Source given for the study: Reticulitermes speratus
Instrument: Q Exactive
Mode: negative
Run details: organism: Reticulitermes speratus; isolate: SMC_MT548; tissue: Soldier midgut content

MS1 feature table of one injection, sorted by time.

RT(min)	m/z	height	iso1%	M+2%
22.38	1001.288	2.2e4	-	-
22.38	562.813	1.8e4	-	-
22.38	505.834	1.5e4	-	-
22.38	374.846	1.3e4	-	-
22.41	485.839	1.4e4	-	-
22.41	348.869	1.4e4	-	-
22.41	521.810	1.3e4	-	-
22.41	328.984	1.3e4	-	-
22.41	657.255	1.2e4	-	-
22.44	350.913	1.3e4	-	-
22.47	489.827	1.5e4	-	-
22.47	432.820	1.3e4	-	-
22.50	469.866	1.8e4	-	-
22.50	308.907	1.4e4	-	-
22.53	521.844	1.4e4	-	-
22.53	511.791	1.3e4	-	-
22.53	296.947	1.3e4	-	-
22.56	575.787	1.4e4	-	-
22.56	268.972	1.2e4	-	-
22.59	401.882	1.2e4	-	-
22.62	465.303	2.2e4	-	-
22.64	335.861	3.2e4	-	-
22.64	443.830	2.9e4	-	-
22.64	346.890	2.5e4	-	-
22.64	338.858	1.9e4	-	-
22.66	540.822	2.2e4	-	-
22.66	488.809	1.9e4	-	-
22.66	348.843	1.7e4	-	-
22.66	533.806	1.6e4	-	-
22.66	424.868	1.6e4	-	-
22.69	377.867	1.4e4	-	-
22.72	469.780	1.5e4	-	-
22.72	337.952	1.5e4	-	-
22.72	376.890	1.3e4	-	-
22.72	456.885	1.3e4	-	-
22.75	323.910	1.3e4	-	-
22.81	657.256	1.3e4	-	-
22.84	378.907	1.8e4	-	-
22.84	459.332	1.2e4	-	-
22.84	337.862	1.2e4	-	-
22.87	480.170	1.5e4	-	-
22.87	368.889	1.3e4	-	-
22.90	592.835	1.8e4	-	-
22.90	440.791	1.6e4	-	-
22.90	418.845	1.3e4	-	-
22.90	292.958	1.3e4	-	-
22.90	322.913	1.3e4	-	-
22.92	315.050	1.3e4	-	-
22.94	278.902	2.5e4	-	-
22.94	480.405	1.6e4	-	-
22.94	498.784	1.5e4	-	-
22.97	495.843	1.4e4	-	-
23.00	449.845	3.0e4	-	-
23.00	364.887	1.7e4	-	-
23.03	595.479	2.2e4	-	-
23.03	414.911	1.4e4	-	-
23.03	301.934	1.3e4	-	-
23.06	310.880	1.6e4	-	-
23.06	354.861	1.5e4	-	-
23.06	435.893	1.3e4	-	-
23.06	298.923	1.3e4	-	-
23.06	379.866	1.3e4	-	-
23.09	451.867	1.6e4	-	-
23.17	409.955	1.3e4	-	-
23.22	627.495	3.2e4	-	-
23.25	358.819	1.2e4	-	-
23.29	500.843	1.4e4	-	-
23.29	340.916	1.4e4	-	-
23.29	410.812	1.2e4	-	-
23.32	492.805	1.4e4	-	-
23.32	377.938	1.4e4	-	-
23.32	421.841	1.3e4	-	-
23.32	434.164	1.3e4	-	-
23.34	550.797	1.7e4	-	-
23.34	489.828	1.4e4	-	-
23.34	453.882	1.4e4	-	-
23.34	399.853	1.2e4	-	-
23.37	620.429	1.7e4	-	-
23.37	404.918	1.6e4	-	-
23.37	445.831	1.4e4	-	-
23.37	348.928	1.4e4	-	-
23.40	492.855	1.5e4	-	-
23.40	443.865	1.3e4	-	-
23.40	401.882	1.2e4	-	-
23.43	517.832	2.9e4	-	-
23.43	379.935	2.9e4	-	-
23.43	307.890	1.7e4	-	-
23.43	341.269	1.4e4	-	-
23.46	496.156	1.3e4	-	-
23.50	447.923	1.3e4	-	-
23.58	342.117	2.6e4	-	-
23.58	375.877	2.4e4	-	-
23.58	271.971	1.4e4	-	-
23.61	343.893	1.9e4	-	-
23.61	608.809	1.5e4	-	-
23.61	425.841	1.4e4	-	-
23.61	371.849	1.3e4	-	-
23.63	374.895	1.9e4	-	-
23.63	311.851	1.4e4	-	-
23.63	325.853	1.4e4	-	-
23.66	315.050	1.5e4	-	-
23.66	555.797	1.2e4	-	-
23.69	424.867	1.5e4	-	-
23.71	562.813	1.5e4	-	-
23.71	468.895	1.3e4	-	-
23.74	453.270	2.4e4	41	-
23.74	337.862	1.5e4	-	-
23.74	348.869	1.4e4	-	-
23.77	434.164	1.6e4	-	-
23.77	325.862	1.5e4	-	-
23.77	434.893	1.4e4	-	-
23.80	657.256	1.7e4	-	-
23.80	489.827	1.5e4	-	-
23.80	290.934	1.5e4	-	-
23.80	411.881	1.2e4	-	-
23.80	435.893	1.2e4	-	-
23.82	451.867	1.6e4	-	-
23.85	669.457	2.8e4	37	-
23.85	307.937	1.7e4	-	-
23.85	348.928	1.2e4	-	-
23.88	264.030	1.4e4	-	-
23.91	496.156	1.4e4	-	-
23.91	334.951	1.3e4	-	-
23.93	424.910	1.7e4	-	-
23.96	492.805	1.5e4	-	-
23.96	348.913	1.3e4	-	-
23.96	414.911	1.3e4	-	-
23.99	480.169	1.6e4	-	-
23.99	514.821	1.3e4	-	-
24.02	414.860	1.6e4	-	-
24.02	364.887	1.5e4	-	-
24.02	485.839	1.3e4	-	-
24.04	361.970	1.4e4	-	-
24.04	457.119	1.3e4	-	-
24.07	432.819	1.7e4	-	-
24.09	383.353	2.3e4	-	-
24.09	384.863	1.5e4	-	-
24.14	539.442	1.9e4	-	-
24.14	520.776	1.3e4	-	-
24.14	468.843	1.2e4	-	-
24.14	614.827	1.2e4	-	-
24.17	469.866	1.3e4	-	-
24.19	338.858	1.3e4	-	-
24.22	396.890	2.3e4	-	-
24.22	508.873	1.8e4	-	-
24.22	298.923	1.4e4	-	-
24.22	421.841	1.3e4	-	-
24.22	316.875	1.3e4	-	-
24.28	601.793	1.4e4	-	-
24.31	453.882	1.3e4	-	-
24.34	521.810	1.5e4	-	-
24.34	337.952	1.2e4	-	-
24.37	608.810	1.7e4	-	-
24.37	434.872	1.5e4	-	-
24.37	555.797	1.4e4	-	-
24.40	353.855	1.3e4	-	-
24.42	424.910	1.4e4	-	-
24.44	346.889	1.4e4	-	-
24.44	487.810	1.2e4	-	-
24.48	536.810	1.6e4	-	-
24.48	505.801	1.4e4	-	-
24.48	343.045	1.4e4	-	-
24.50	278.987	1.4e4	-	-
24.50	306.909	1.2e4	-	-
24.53	294.885	1.5e4	-	-
24.56	370.931	1.5e4	-	-
24.56	254.939	1.3e4	-	-
24.58	570.447	3.0e4	-	-
24.58	300.902	1.7e4	-	-
24.58	430.885	1.6e4	-	-
24.58	344.978	1.4e4	-	-
24.58	542.822	1.4e4	-	-
24.58	425.841	1.2e4	-	-
24.61	308.907	1.4e4	-	-
24.61	490.285	1.3e4	-	-
24.64	480.989	2.3e4	-	-
24.64	340.907	1.3e4	-	-
24.64	340.916	1.3e4	-	-
24.68	456.885	1.5e4	-	-
24.71	466.389	3.1e4	-	-
24.71	355.101	1.4e4	-	-
24.71	443.831	1.2e4	-	-
24.73	703.262	2.4e4	-	-
24.73	335.862	1.6e4	-	-
24.73	426.838	1.6e4	-	-
24.76	588.366	1.9e4	-	-
24.76	416.832	1.3e4	-	-
24.76	342.896	1.2e4	-	-
24.79	445.832	1.7e4	-	-
24.81	422.944	1.8e4	-	-
24.81	585.819	1.3e4	-	-
24.81	495.844	1.3e4	-	-
24.83	346.873	1.2e4	-	-
24.86	582.473	2.4e4	59	-
24.86	576.861	1.3e4	-	-
24.89	357.061	1.4e4	-	-
24.89	487.810	1.3e4	-	-
24.92	374.845	1.3e4	-	-
24.92	391.872	1.2e4	-	-
24.95	539.823	2.0e4	-	-
